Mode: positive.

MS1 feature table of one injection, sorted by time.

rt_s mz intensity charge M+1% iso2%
115 142.055 2.0e1 - - -
115 143.959 1.3e1 - - -
116 169.018 3.5e1 - - -
116 189.129 2.3e1 - - -
117 158.961 4.8e1 - - -
117 141.958 4.6e1 - - -
118 133.108 3.0e1 - - -
118 484.113 1.9e1 - - -
118 262.046 1.3e1 - - -
119 121.067 2.1e1 - - -
119 137.062 2.3e1 - - -
120 229.157 2.8e1 - - -
120 702.163 1.6e1 - - -
121 113.966 5.1e1 - - -
121 649.226 1.6e1 - - -
123 133.105 5.6e1 - - -
123 155.004 1.1e1 - - -
125 156.968 8.1e0 - - -
125 229.155 2.8e1 - - -
125 143.119 1.8e1 - - -
125 241.160 1.4e1 - - -
125 159.967 1.0e1 - - -
126 102.095 1.6e1 - - -
126 484.127 9.1e0 - - -
127 153.022 2.8e1 - - -
127 142.967 8.6e0 - - -
128 158.963 5.8e1 - - -
129 128.954 3.6e1 - - -
129 114.972 1.4e1 - - -
129 185.987 8.5e0 - - -
130 145.932 1.4e1 - - -
130 478.110 2.3e1 - - -
131 366.137 1.4e1 - - -
131 145.052 9.1e0 - - -
132 113.967 4.9e1 - - -
132 111.021 1.3e1 - - -
132 111.984 9.1e0 - - -
132 141.961 6.2e1 - - -
133 130.969 3.8e1 - - -
134 241.156 9.1e0 - - -
134 158.007 8.1e0 - - -
135 111.032 1.1e1 - - -
136 177.102 2.6e1 - - -
136 185.983 1.2e1 - - -
136 225.091 1.0e1 - - -
137 102.091 1.7e1 - - -
138 128.957 3.2e1 - - -
138 182.970 1.1e1 - - -
140 155.003 1.3e1 - - -
140 113.966 5.0e1 - - -
141 185.993 9.0e0 - - -
141 130.056 8.1e0 - - -
142 145.940 1.7e1 - - -
142 166.091 1.1e1 - - -
142 325.105 8.1e0 - - -
143 215.143 1.9e1 - - -
143 112.962 9.4e0 - - -
144 100.510 9.1e0 - - -
144 143.957 9.1e0 - - -
145 387.011 9.1e0 - - -
146 115.963 8.6e0 - - -
146 535.120 9.1e0 - - -
148 138.053 1.5e1 - - -
149 141.961 5.5e1 - - -
149 111.019 1.6e1 - - -
149 171.154 8.1e0 - - -
150 113.968 4.9e1 - - -
150 102.094 1.9e1 - - -
150 452.169 1.5e1 - - -
151 186.961 2.5e1 - - -
151 112.966 1.0e1 - - -
153 131.051 5.6e1 1 11 -
154 168.092 1.5e1 - - -
154 107.050 1.3e1 - - -
154 745.375 1.1e1 - - -
155 102.094 2.0e1 - - -
155 171.032 1.4e1 - - -
155 128.956 3.1e1 - - -
155 379.168 1.5e1 - - -
157 113.965 5.9e1 - - -
157 368.108 5.3e1 - - -
157 434.160 2.4e1 - - -
157 115.971 1.1e1 - - -
157 130.969 3.9e1 - - -
159 308.097 3.7e1 - - -
159 155.036 3.4e1 - - -
159 203.142 4.2e1 - - -
160 370.000 5.2e1 - - -
161 165.057 2.6e1 - - -
161 111.021 2.2e1 - - -
162 158.002 1.7e1 - - -
162 308.095 5.5e1 - - -
162 221.127 2.4e1 - - -
163 404.160 6.2e1 - - -
163 186.956 2.7e1 - - -
163 102.091 1.7e1 - - -
165 141.960 5.8e1 - - -
165 116.074 8.1e0 - - -
166 171.031 2.0e1 - - -
166 158.080 9.1e0 - - -
166 308.090 4.0e1 - - -
166 111.023 2.3e1 - - -
166 243.144 1.1e1 - - -
168 156.070 1.3e1 - - -
170 130.973 4.4e1 - - -
171 233.151 4.9e1 - - -
173 115.968 1.1e1 - - -
174 158.006 1.5e1 - - -
174 141.962 5.2e1 1 10 -
174 235.146 2.2e1 - - -
176 135.100 2.3e1 - - -
177 102.095 1.7e1 - - -
178 102.091 1.7e1 - - -
178 111.020 2.3e1 - - -
179 115.961 8.6e0 - - -
180 186.960 3.0e1 - - -
180 155.007 1.5e1 - - -
182 115.970 1.1e1 - - -
182 130.010 8.1e0 - - -
182 298.096 4.1e1 - - -
183 130.968 4.3e1 - - -
183 159.964 1.0e1 - - -
183 112.966 1.1e1 - - -
184 206.050 1.6e1 - - -
184 102.094 1.2e1 - - -
185 253.122 3.4e1 - - -
186 128.955 3.9e1 - - -
187 112.959 8.1e0 - - -
187 229.159 4.7e1 1 20 -
187 201.004 9.1e0 - - -
188 111.987 1.2e1 - - -
191 111.022 2.5e1 - - -
192 206.106 2.8e1 - - -
192 159.093 2.1e1 - - -
192 112.013 9.1e0 - - -
193 145.929 9.4e0 - - -
193 353.091 2.8e1 - - -
194 295.166 2.4e1 - - -
194 307.173 5.7e1 - - -
194 102.092 1.9e1 - - -
194 115.965 1.3e1 - - -
194 112.016 9.1e0 - - -
195 599.173 1.3e1 - - -
195 113.965 5.8e1 - - -
195 158.006 1.9e1 - - -
196 743.205 1.2e1 - - -
197 128.952 3.4e1 - - -
198 117.941 9.8e0 - - -
199 513.064 2.2e1 - - -
200 111.020 2.0e1 - - -
201 110.018 1.3e1 - - -
201 182.989 8.1e0 - - -
203 599.167 3.4e1 - - -
203 100.508 1.1e1 - - -
204 571.264 1.0e1 - - -
204 139.025 9.1e0 - - -
205 128.954 4.6e1 - - -
208 186.957 2.5e1 - - -
210 111.019 2.9e1 - - -
210 182.979 1.2e1 - - -
210 112.017 1.0e1 - - -
211 154.997 1.5e1 - - -
211 130.969 4.4e1 - - -
211 612.166 1.9e1 - - -
211 112.961 1.0e1 - - -
212 111.022 2.7e1 - - -
212 115.968 1.0e1 - - -
212 102.091 2.1e1 - - -
213 334.042 5.7e1 - - -
213 342.180 2.4e1 - - -
213 379.076 1.8e1 - - -
214 457.112 2.5e1 - - -
214 159.963 9.1e0 - - -
215 158.005 1.3e1 - - -
215 114.971 1.2e1 - - -
215 111.989 8.2e0 - - -
216 436.182 3.4e1 - - -
216 636.090 1.4e1 - - -
216 579.135 4.6e1 - - -
216 634.062 4.4e1 - - -
216 585.155 3.5e1 - - -
216 603.139 3.3e1 - - -
216 318.038 1.6e1 - - -
219 130.163 9.1e0 - - -
219 158.007 1.7e1 - - -
219 112.014 1.5e1 - - -
220 113.967 5.8e1 - - -
220 449.113 5.6e1 - - -
220 112.967 9.1e0 - - -
221 467.124 5.8e1 - - -
221 191.147 2.0e1 - - -
221 111.021 3.0e1 - - -
222 401.164 3.9e1 - - -
222 743.199 3.3e1 - - -
222 115.968 1.2e1 - - -
223 128.952 4.0e1 - - -
223 154.996 2.0e1 - - -
223 130.969 4.4e1 - - -
223 773.225 2.7e1 - - -
224 420.244 9.1e0 - - -
224 141.962 5.8e1 - - -
224 111.985 1.1e1 - - -
225 102.014 9.1e0 - - -
225 145.934 1.9e1 - - -
225 195.064 1.2e1 - - -
226 452.175 3.9e1 - - -
226 158.002 1.3e1 - - -
226 110.015 1.1e1 - - -
227 614.147 4.9e1 - - -
227 130.009 9.1e0 - - -
228 1216.207 5.3e1 - - -
228 584.351 3.5e1 - - -
228 1744.474 2.8e1 - - -
228 338.547 2.3e1 - - -
228 680.080 5.6e1 - - -
228 681.081 5.3e1 - - -
228 1183.286 2.6e1 - - -
228 407.172 2.2e1 - - -
228 1184.314 1.3e1 - - -
229 924.636 1.6e1 - - -
229 676.100 1.4e1 - - -
229 158.006 1.1e1 - - -
229 102.095 2.1e1 - - -
229 112.015 1.3e1 - - -
230 117.946 9.6e0 - - -
231 110.021 1.0e1 - - -
231 924.169 9.1e0 - - -
231 409.196 2.3e1 - - -
232 603.141 5.7e1 - - -
232 584.337 1.4e1 - - -
233 186.959 2.1e1 - - -
233 593.136 1.5e1 - - -
233 141.961 5.6e1 - - -
234 115.969 9.1e0 - - -
235 635.123 2.5e1 - - -
235 1885.421 1.9e1 - - -
235 112.965 8.1e0 - - -
236 334.039 1.3e1 - - -
236 663.081 2.1e1 - - -
236 625.169 8.1e0 - - -
237 128.952 3.3e1 - - -
238 640.272 2.6e1 - - -
238 145.936 8.3e0 - - -
239 175.153 3.2e1 - - -
239 325.131 1.2e1 - - -
239 113.966 5.5e1 - - -
240 130.968 4.2e1 - - -
240 158.006 1.3e1 - - -
240 227.099 9.1e0 - - -
240 139.988 8.8e0 - - -
240 338.069 2.0e1 - - -
240 112.016 1.0e1 - - -
241 128.956 4.4e1 - - -
241 442.143 3.5e1 - - -
241 632.310 8.1e0 - - -
242 209.158 3.5e1 - - -
242 186.957 3.3e1 - - -
242 114.974 1.3e1 - - -
243 653.797 1.7e1 - - -
243 154.999 1.2e1 - - -
243 1184.246 2.9e1 - - -
243 115.964 1.2e1 - - -
243 100.509 1.0e1 - - -
243 1153.279 9.1e0 - - -
244 587.148 4.9e1 - - -
244 280.032 1.2e1 - - -
244 566.697 2.4e1 - - -
244 488.309 9.1e0 - - -
245 727.216 5.2e1 - - -
245 1295.204 4.6e1 - - -
245 787.231 4.8e1 - - -
246 293.073 4.6e1 - - -
246 1407.185 3.5e1 - - -
246 732.055 3.2e1 - - -
246 361.054 1.3e1 - - -
246 433.127 9.1e0 - - -
247 431.106 6.0e1 - - -
247 840.095 2.3e1 - - -
247 613.168 2.1e1 - - -
249 111.985 1.7e1 - - -
249 610.261 2.7e1 - - -
250 619.080 4.2e1 1 41 -
250 664.073 3.9e1 - - -
250 591.621 2.1e1 - - -
250 588.150 1.9e1 - - -
250 566.576 2.2e1 - - -
250 1131.306 1.1e1 - - -
251 102.093 2.0e1 - - -
251 102.016 8.4e0 - - -
252 181.052 3.8e1 - - -
252 159.105 2.8e1 - - -
252 112.018 1.4e1 - - -
252 323.992 8.1e0 - - -
252 111.020 3.4e1 - - -
252 581.160 1.5e1 - - -
253 186.961 3.2e1 - - -
253 156.973 1.2e1 - - -
253 112.960 1.2e1 - - -
254 141.962 5.3e1 - - -
254 598.165 2.1e1 - - -
254 158.007 1.5e1 - - -
254 611.177 4.4e1 - - -
255 130.969 4.4e1 - - -
256 182.976 1.0e1 - - -
257 449.117 3.4e1 - - -
257 619.144 1.9e1 - - -
258 536.229 3.5e1 - - -
258 487.035 8.1e0 - - -
260 111.989 1.4e1 - - -
260 112.014 1.2e1 - - -
260 612.176 1.2e1 - - -
261 102.090 1.9e1 - - -
261 110.021 1.2e1 - - -
261 169.985 1.0e1 - - -
262 158.001 1.3e1 - - -
263 105.036 4.8e1 - - -
263 811.131 4.5e1 - - -
263 147.048 2.5e1 - - -
264 519.237 8.1e0 - - -
264 1381.383 2.0e1 - - -
265 819.196 5.0e1 - - -
265 1302.274 4.3e1 1 98 -
265 840.119 3.2e1 - - -
265 154.993 1.2e1 - - -
265 651.621 3.3e1 - - -
265 1464.321 2.8e1 - - -
265 657.172 2.6e1 - - -
265 732.653 9.1e0 - - -
266 786.219 1.6e1 - - -
267 577.161 1.7e1 - - -
267 155.030 1.6e1 - - -
268 737.080 3.5e1 - - -
269 611.164 3.8e1 1 34 -
269 100.510 1.6e1 - - -
269 580.180 1.4e1 - - -
269 819.212 9.0e0 - - -
269 112.017 2.0e1 - - -
269 496.228 1.4e1 - - -
270 593.149 2.3e1 - - -
270 801.239 5.0e1 - - -
270 374.234 2.5e1 - - -
270 111.980 1.4e1 - - -
270 112.959 1.3e1 - - -
271 111.020 4.2e1 - - -
271 102.090 1.7e1 - - -
271 115.967 1.4e1 - - -
272 715.133 4.0e1 - - -
273 565.154 2.3e1 - - -
273 201.016 8.1e0 - - -
274 496.216 1.8e1 - - -
274 147.045 1.3e1 - - -
274 143.956 9.2e0 - - -
275 609.189 3.0e1 - - -
277 186.960 4.1e1 - - -
278 139.023 1.3e1 - - -
278 107.072 1.0e1 - - -
278 100.507 1.0e1 - - -
279 233.086 2.9e1 - - -
279 169.980 1.4e1 - - -
279 182.983 1.3e1 - - -
279 128.952 3.7e1 - - -
280 141.961 5.8e1 - - -
280 110.019 1.4e1 - - -
281 756.310 1.1e1 - - -
281 139.985 9.1e0 - - -
281 360.165 2.3e1 - - -
282 332.015 1.0e1 - - -
282 115.966 1.1e1 - - -
283 578.145 1.4e1 - - -
283 735.900 1.5e1 - - -
284 102.093 1.4e1 - - -
284 448.101 1.7e1 - - -
285 655.196 5.6e1 - - -
285 112.019 1.6e1 - - -
285 158.003 1.3e1 - - -
286 344.259 1.6e1 - - -
286 787.215 1.7e1 - - -
286 142.967 9.1e0 - - -
287 128.955 5.5e1 - - -
287 595.181 4.6e1 - - -
287 201.006 9.1e0 - - -
288 117.939 1.1e1 - - -
288 130.971 4.5e1 - - -
288 112.014 1.7e1 - - -
288 145.934 1.1e1 - - -
289 155.003 2.2e1 - - -
289 112.957 1.3e1 - - -
289 758.030 2.6e1 - - -
289 758.702 1.7e1 - - -
289 596.185 1.4e1 - - -
290 855.161 6.1e1 - - -
290 679.106 2.4e1 - - -
290 165.056 1.9e1 - - -
290 1655.354 1.6e1 - - -
291 854.143 5.3e1 - - -
291 823.211 4.1e1 - - -
291 1625.360 2.0e1 - - -
292 782.670 1.6e1 - - -
292 793.210 3.9e1 - - -
292 1595.321 2.8e1 - - -
